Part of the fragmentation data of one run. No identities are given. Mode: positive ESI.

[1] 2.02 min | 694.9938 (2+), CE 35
(131.0696 | 11)
(133.0853 | 100)
(173.4575 | 71)
(175.0963 | 12)
(177.1115 | 55)
(221.1376 | 28)
(229.6508 | 10)
(309.1905 | 11)
(341.3403 | 14)
(872.5333 | 11)
(960.5905 | 10)
(1212.8643 | 9)
(1344.9564 | 15)
(1350.8943 | 11)

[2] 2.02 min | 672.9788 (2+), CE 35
(133.0853 | 100)
(173.4535 | 12)
(173.4626 | 71)
(177.1115 | 44)
(213.9235 | 10)
(221.1378 | 28)
(292.3684 | 11)
(317.2040 | 10)
(353.2156 | 13)
(439.1673 | 12)
(598.2545 | 11)
(784.4923 | 11)
(884.7908 | 11)
(1301.9191 | 13)

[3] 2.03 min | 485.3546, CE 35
(74.0302 | 43)
(85.0296 | 42)
(87.8992 | 50)
(89.0593 | 100)
(133.0856 | 67)
(157.8222 | 41)
(168.9601 | 38)
(236.9513 | 56)

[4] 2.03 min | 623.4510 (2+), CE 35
(117.0904 | 16)
(133.0853 | 100)
(134.0884 | 21)
(173.4540 | 20)
(173.4633 | 46)
(177.1114 | 42)
(221.1381 | 22)
(483.5648 | 17)
(616.9453 | 33)
(745.4149 | 16)
(833.4671 | 41)
(837.5865 | 17)
(1057.7225 | 19)
(1101.7415 | 19)

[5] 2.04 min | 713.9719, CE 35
(89.0570 | 37)
(89.0599 | 100)
(89.0704 | 26)
(133.0862 | 56)
(176.8294 | 27)
(338.6783 | 34)

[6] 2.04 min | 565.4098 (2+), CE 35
(117.0902 | 22)
(133.0853 | 100)
(147.3457 | 29)
(147.3550 | 26)
(147.3659 | 27)
(147.3763 | 16)
(173.4601 | 32)
(177.1115 | 54)
(178.0449 | 17)
(178.2119 | 16)
(221.1371 | 33)
(243.1508 | 17)
(260.6897 | 19)
(718.4415 | 19)

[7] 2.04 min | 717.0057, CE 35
(85.1014 | 14)
(87.0443 | 24)
(89.0599 | 100)
(97.1015 | 4)
(104.0563 | 5)
(117.0912 | 10)
(133.0863 | 52)
(177.1127 | 25)
(221.1386 | 10)
(262.1226 | 4)
(654.3675 | 4)

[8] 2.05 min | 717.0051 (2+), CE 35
(133.0853 | 100)
(161.7856 | 9)
(173.4552 | 55)
(173.4649 | 47)
(177.1115 | 39)
(192.5627 | 10)
(199.1252 | 11)
(211.6982 | 9)
(221.1373 | 20)
(265.1646 | 10)
(341.3423 | 15)
(378.9998 | 9)
(1388.9733 | 15)
(1411.5682 | 13)

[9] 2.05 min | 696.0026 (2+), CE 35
(133.0853 | 68)
(171.4716 | 11)
(173.4571 | 100)
(173.4667 | 23)
(177.1115 | 27)
(221.6410 | 12)
(474.9410 | 13)
(505.4166 | 11)
(519.7847 | 12)
(627.0612 | 14)
(704.2572 | 11)
(908.3360 | 11)
(1344.9607 | 12)
(1353.0768 | 11)

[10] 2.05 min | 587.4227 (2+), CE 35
(133.0853 | 96)
(155.0989 | 17)
(168.5663 | 15)
(169.6752 | 16)
(173.4569 | 100)
(173.4659 | 29)
(177.1116 | 65)
(221.1375 | 25)
(315.1272 | 20)
(413.8411 | 17)
(463.6751 | 19)
(652.4055 | 18)
(939.3550 | 18)
(960.9077 | 18)

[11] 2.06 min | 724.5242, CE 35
(83.0857 | 7)
(85.1013 | 17)
(87.0443 | 26)
(89.0599 | 100)
(97.9063 | 6)
(117.0912 | 14)
(124.0806 | 7)
(133.0863 | 72)
(177.1127 | 27)
(353.2971 | 7)
(394.9636 | 7)
(485.2697 | 7)
(548.8536 | 7)
(681.5693 | 8)

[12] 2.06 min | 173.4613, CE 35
(51.7126 | 8)
(55.1277 | 8)
(55.5880 | 8)
(79.0640 | 7)
(86.4726 | 8)
(102.0651 | 8)
(106.2805 | 9)
(114.3246 | 8)
(115.6442 | 9)
(123.5876 | 8)
(151.1129 | 10)
(173.4596 | 100)

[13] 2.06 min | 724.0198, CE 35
(85.1013 | 16)
(87.0442 | 32)
(89.0600 | 100)
(117.0914 | 22)
(133.0864 | 71)
(154.1599 | 14)
(177.1122 | 14)
(355.8165 | 14)
(535.0563 | 15)

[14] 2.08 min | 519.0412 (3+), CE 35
(133.0854 | 100)
(173.4571 | 21)
(177.1115 | 59)
(199.1247 | 23)
(221.1377 | 37)
(243.1508 | 11)
(265.1640 | 9)
(283.1744 | 11)
(309.1900 | 8)
(341.3411 | 14)
(385.3680 | 8)
(547.3340 | 10)
(591.3595 | 8)
(635.3854 | 8)

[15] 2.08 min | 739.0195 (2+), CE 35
(133.0853 | 100)
(161.1161 | 14)
(173.4485 | 13)
(173.4631 | 40)
(173.4688 | 14)
(177.1114 | 45)
(221.1375 | 41)
(265.1645 | 14)
(413.7834 | 13)
(483.6654 | 15)
(587.1349 | 15)
(787.9649 | 14)
(960.5864 | 15)
(1432.9976 | 16)

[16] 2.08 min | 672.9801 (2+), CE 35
(133.0851 | 32)
(173.4559 | 100)
(173.4654 | 54)
(177.1115 | 20)
(325.4183 | 16)
(341.8265 | 15)
(473.2583 | 14)
(500.0969 | 14)
(549.4047 | 15)
(709.9177 | 14)
(936.6237 | 14)
(1209.6116 | 14)
(1298.9117 | 15)
(1316.4821 | 14)

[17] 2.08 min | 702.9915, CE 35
(89.0600 | 100)
(106.0607 | 17)
(133.0864 | 48)
(139.1212 | 17)
(177.1127 | 20)
(333.2522 | 18)
(342.2986 | 18)
(430.0040 | 19)
(509.1391 | 19)
(681.5522 | 19)

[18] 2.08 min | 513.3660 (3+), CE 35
(133.0853 | 100)
(147.3546 | 19)
(147.3643 | 16)
(173.4622 | 21)
(177.1114 | 58)
(221.1376 | 38)
(265.1631 | 18)
(283.1732 | 17)
(384.2356 | 20)
(504.8727 | 15)
(591.3543 | 16)
(696.4342 | 14)
(904.5438 | 32)
(991.5543 | 15)

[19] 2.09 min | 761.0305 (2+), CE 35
(133.0854 | 57)
(173.4611 | 100)
(177.1115 | 31)
(230.7560 | 10)
(374.2437 | 10)
(602.4784 | 9)
(671.9596 | 9)
(743.8898 | 10)
(882.2128 | 9)
(1032.2515 | 10)
(1057.9388 | 10)
(1360.4817 | 9)
(1402.1420 | 9)
(1482.9901 | 12)

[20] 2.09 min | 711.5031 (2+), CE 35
(133.0853 | 100)
(134.0888 | 17)
(173.4606 | 86)
(177.1115 | 36)
(704.9944 | 28)
(713.5093 | 45)
(965.5448 | 35)
(1009.5707 | 24)
(1053.5961 | 26)
(1057.7186 | 17)
(1097.6208 | 17)
(1145.7666 | 30)
(1189.8008 | 18)
(1233.8247 | 29)

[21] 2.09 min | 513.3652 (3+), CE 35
(133.0854 | 99)
(173.4525 | 21)
(173.4616 | 100)
(177.1115 | 63)
(181.2612 | 12)
(186.8887 | 12)
(199.1244 | 13)
(221.1374 | 24)
(243.1505 | 13)
(306.7312 | 12)
(476.2742 | 12)
(591.3535 | 15)
(905.5463 | 19)
(1460.3936 | 16)

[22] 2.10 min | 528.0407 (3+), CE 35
(133.0853 | 73)
(173.4526 | 14)
(173.4613 | 100)
(177.1039 | 10)
(177.1117 | 34)
(199.1252 | 11)
(221.1374 | 14)
(245.5489 | 9)
(440.9582 | 11)
(513.8680 | 10)
(522.0751 | 9)
(723.4474 | 9)
(817.1398 | 12)
(992.7447 | 11)

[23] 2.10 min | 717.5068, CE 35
(87.0443 | 25)
(89.0599 | 100)
(117.0911 | 14)
(133.0864 | 71)
(141.9090 | 11)
(177.1128 | 38)
(339.9397 | 13)
(448.7931 | 12)
(516.9434 | 13)

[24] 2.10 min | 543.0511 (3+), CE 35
(146.0930 | 16)
(173.4548 | 82)
(173.4646 | 95)
(177.1114 | 100)
(199.1254 | 24)
(221.1374 | 64)
(239.1481 | 16)
(243.1500 | 27)
(265.1642 | 17)
(385.3686 | 19)
(422.1108 | 16)
(435.6372 | 15)
(459.2795 | 15)
(568.8504 | 16)

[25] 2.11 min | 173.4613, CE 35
(54.5103 | 14)
(55.0539 | 15)
(59.2311 | 18)
(59.5976 | 15)
(66.6742 | 18)
(74.7414 | 17)
(74.7930 | 15)
(85.2150 | 17)
(88.6529 | 17)
(99.0598 | 16)
(118.5980 | 16)
(132.6016 | 15)
(154.7823 | 16)
(173.4637 | 100)

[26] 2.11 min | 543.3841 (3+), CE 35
(173.4529 | 18)
(173.4624 | 100)
(177.1114 | 76)
(199.1249 | 14)
(221.1375 | 45)
(243.1506 | 19)
(265.1649 | 11)
(309.1904 | 10)
(360.6953 | 10)
(397.2427 | 12)
(591.3613 | 10)
(1194.1562 | 12)
(1271.6959 | 11)
(1299.3884 | 12)

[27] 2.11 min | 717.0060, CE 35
(87.0441 | 21)
(89.0599 | 100)
(133.0858 | 29)
(145.8208 | 17)
(177.1126 | 28)
(178.8626 | 16)
(186.0729 | 18)
(200.9467 | 16)
(694.9756 | 17)

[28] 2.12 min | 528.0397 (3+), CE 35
(133.0853 | 52)
(133.3458 | 6)
(170.6148 | 7)
(171.6152 | 7)
(173.4607 | 100)
(177.1115 | 19)
(181.5687 | 7)
(272.6155 | 7)
(371.7017 | 10)
(525.0710 | 7)
(891.9901 | 9)
(1089.6859 | 8)
(1384.6587 | 9)

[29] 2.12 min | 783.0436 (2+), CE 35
(133.0854 | 42)
(173.4479 | 20)
(173.4610 | 100)
(196.8500 | 13)
(261.2523 | 15)
(271.4071 | 14)
(296.7121 | 15)
(439.5974 | 17)
(454.1004 | 15)
(507.3271 | 16)
(595.0970 | 16)
(1118.6337 | 16)
(1303.4786 | 15)
(1452.8678 | 18)

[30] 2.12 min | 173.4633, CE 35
(50.9340 | 10)
(58.2942 | 10)
(64.6909 | 12)
(71.1994 | 10)
(75.1552 | 10)
(94.5575 | 10)
(98.1571 | 12)
(99.5223 | 12)
(109.1921 | 11)
(109.7966 | 11)
(173.4620 | 100)

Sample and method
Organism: Homo sapiens
MS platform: Obitrap ID-X Tribrid
Study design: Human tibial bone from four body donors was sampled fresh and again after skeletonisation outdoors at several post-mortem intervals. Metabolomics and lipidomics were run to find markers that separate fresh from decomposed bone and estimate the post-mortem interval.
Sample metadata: decomposition stage: Fresh; material: tibial bone; clinical group: deceased body donor; method: HILIC, positive ESI, metabolomics; time: 2-10 days (fresh, pre-placement)
Title: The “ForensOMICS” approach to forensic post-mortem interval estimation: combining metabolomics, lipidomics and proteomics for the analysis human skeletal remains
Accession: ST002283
